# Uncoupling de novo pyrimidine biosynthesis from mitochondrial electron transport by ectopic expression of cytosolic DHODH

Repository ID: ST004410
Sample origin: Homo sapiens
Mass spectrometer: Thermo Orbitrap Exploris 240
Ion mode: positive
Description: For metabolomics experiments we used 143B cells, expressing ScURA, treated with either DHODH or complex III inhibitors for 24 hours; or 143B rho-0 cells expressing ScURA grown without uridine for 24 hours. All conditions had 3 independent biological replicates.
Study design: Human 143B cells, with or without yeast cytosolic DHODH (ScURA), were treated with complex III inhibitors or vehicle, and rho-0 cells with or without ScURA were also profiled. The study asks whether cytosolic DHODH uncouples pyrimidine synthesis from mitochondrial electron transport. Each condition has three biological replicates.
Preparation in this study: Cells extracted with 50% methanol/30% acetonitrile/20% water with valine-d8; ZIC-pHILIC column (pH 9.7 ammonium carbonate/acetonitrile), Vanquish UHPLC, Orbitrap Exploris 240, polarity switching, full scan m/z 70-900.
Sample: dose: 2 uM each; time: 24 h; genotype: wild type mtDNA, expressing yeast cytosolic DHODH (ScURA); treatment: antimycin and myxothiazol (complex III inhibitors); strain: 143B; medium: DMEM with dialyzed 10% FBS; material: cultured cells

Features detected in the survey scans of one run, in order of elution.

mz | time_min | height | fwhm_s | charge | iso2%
286.151 | 7.66 | 1.9e5 | 8 | - | -
299.258 | 7.66 | 1.6e5 | 17 | - | -
158.165 | 7.66 | 1.3e5 | 16 | - | -
130.053 | 7.68 | 1.0e6 | 13 | - | -
77.023 | 7.68 | 2.3e5 | 9 | - | -
371.316 | 7.68 | 1.6e5 | 22 | - | -
130.047 | 7.69 | 6.5e5 | 8 | - | -
240.144 | 7.69 | 2.6e5 | 26 | - | -
671.095 | 7.69 | 1.2e5 | 17 | - | -
184.067 | 7.71 | 6.1e5 | 6 | - | -
308.079 | 7.71 | 5.3e5 | 8 | - | -
454.160 | 7.71 | 4.7e5 | 11 | - | -
291.065 | 7.71 | 1.6e5 | 11 | - | -
114.091 | 7.71 | 1.4e5 | 17 | - | -
659.139 | 7.71 | 1.4e5 | 12 | - | -
241.216 | 7.71 | 1.3e5 | 12 | - | -
335.279 | 7.71 | 9.4e4 | 9 | - | -
95.060 | 7.71 | 7.9e4 | 10 | - | -
616.179 | 7.72 | 8.3e5 | 12 | - | -
244.166 | 7.72 | 2.9e5 | 17 | - | -
364.011 | 7.72 | 2.8e5 | 13 | - | -
847.183 | 7.72 | 2.2e5 | 8 | - | -
298.957 | 7.72 | 2.0e5 | 9 | - | -
166.107 | 7.72 | 1.7e5 | 6 | - | -
252.144 | 7.72 | 1.3e5 | 18 | - | -
104.107 | 7.72 | 1.1e5 | 12 | - | -
323.102 | 7.72 | 8.2e4 | 7 | - | -
309.089 | 7.74 | 7.7e5 | 13 | - | -
308.103 | 7.74 | 6.4e5 | 13 | - | -
144.982 | 7.74 | 3.0e5 | 14 | - | -
366.006 | 7.74 | 1.2e5 | 7 | - | -
245.059 | 7.74 | 1.1e5 | 10 | - | -
331.202 | 7.74 | 9.2e4 | 9 | - | -
360.150 | 7.76 | 2.0e5 | 11 | - | -
799.244 | 7.76 | 1.7e5 | 9 | - | -
340.028 | 7.76 | 9.7e4 | 13 | - | -
283.122 | 7.76 | 8.9e4 | 10 | - | -
240.152 | 7.76 | 8.4e4 | 9 | - | -
306.076 | 7.77 | 4.0e5 | 12 | - | -
76.021 | 7.77 | 3.2e5 | 17 | - | -
617.170 | 7.77 | 2.7e5 | 12 | 1 | -
386.068 | 7.77 | 1.8e5 | 11 | - | -
162.022 | 7.77 | 1.6e5 | 9 | - | -
68.353 | 7.77 | 1.6e5 | 9 | - | -
267.144 | 7.77 | 9.0e4 | 5 | - | -
519.179 | 7.79 | 9.2e5 | 12 | 1 | 10
133.061 | 7.79 | 3.6e5 | 11 | - | -
233.059 | 7.79 | 3.5e5 | 14 | - | -
77.023 | 7.79 | 3.3e5 | 10 | - | -
144.066 | 7.79 | 1.3e5 | 8 | - | -
235.129 | 7.79 | 1.3e5 | 7 | - | -
227.201 | 7.79 | 1.2e5 | 10 | - | -
150.112 | 7.79 | 9.4e4 | 5 | - | -
501.169 | 7.79 | 9.1e4 | 7 | - | -
637.157 | 7.80 | 9.9e5 | 12 | 1 | 10
179.048 | 7.80 | 6.3e5 | 14 | - | -
289.049 | 7.80 | 1.8e5 | 17 | - | -
233.077 | 7.80 | 1.4e5 | 9 | - | -
98.984 | 7.80 | 1.4e5 | 9 | - | -
551.124 | 7.80 | 1.3e5 | 8 | - | -
112.087 | 7.80 | 1.1e5 | 14 | - | -
127.087 | 7.80 | 6.0e4 | 6 | - | -
171.149 | 7.82 | 7.6e5 | 610 | - | -
86.060 | 7.82 | 7.1e5 | 10 | - | -
798.241 | 7.82 | 3.8e5 | 10 | - | -
272.172 | 7.82 | 2.4e5 | 10 | - | -
177.033 | 7.82 | 2.0e5 | 16 | - | -
298.097 | 7.82 | 1.2e5 | 20 | - | -
279.159 | 7.82 | 7.9e4 | 5 | - | -
286.238 | 7.82 | 6.3e4 | 9 | - | -
118.086 | 7.83 | 1.0e6 | 6 | - | -
87.044 | 7.83 | 7.6e5 | 9 | - | -
332.069 | 7.83 | 2.0e5 | 32 | - | -
178.107 | 7.83 | 1.8e5 | 9 | - | -
168.123 | 7.83 | 1.8e5 | 16 | - | -
820.223 | 7.83 | 1.5e5 | 11 | - | -
400.244 | 7.83 | 1.2e5 | 11 | - | -
196.126 | 7.83 | 1.1e5 | 12 | - | -
315.159 | 7.83 | 1.0e5 | 5 | - | -
529.114 | 7.83 | 9.9e4 | 8 | - | -
365.105 | 7.83 | 9.2e4 | 7 | - | -
212.053 | 7.85 | 3.3e5 | 7 | - | -
224.113 | 7.85 | 1.1e5 | 7 | - | -
106.086 | 7.85 | 1.0e5 | 9 | - | -
314.269 | 7.85 | 9.2e4 | 9 | - | -
197.154 | 7.85 | 8.7e4 | 6 | - | -
361.183 | 7.86 | 8.5e5 | 10 | 1 | -
395.119 | 7.86 | 2.4e5 | 8 | - | -
545.129 | 7.86 | 1.3e5 | 8 | - | -
352.124 | 7.86 | 1.3e5 | 10 | - | -
100.039 | 7.86 | 1.2e5 | 12 | - | -
116.071 | 7.86 | 1.1e5 | 13 | - | -
226.180 | 7.86 | 1.1e5 | 12 | - | -
352.055 | 7.86 | 7.7e4 | 6 | - | -
101.060 | 7.88 | 2.0e5 | 8 | - | -
327.008 | 7.88 | 1.9e5 | 23 | - | -
541.161 | 7.88 | 1.5e5 | 7 | - | -
210.134 | 7.88 | 1.2e5 | 16 | - | -
394.316 | 7.88 | 1.1e5 | 8 | - | -
329.193 | 7.88 | 9.3e4 | 6 | - | -
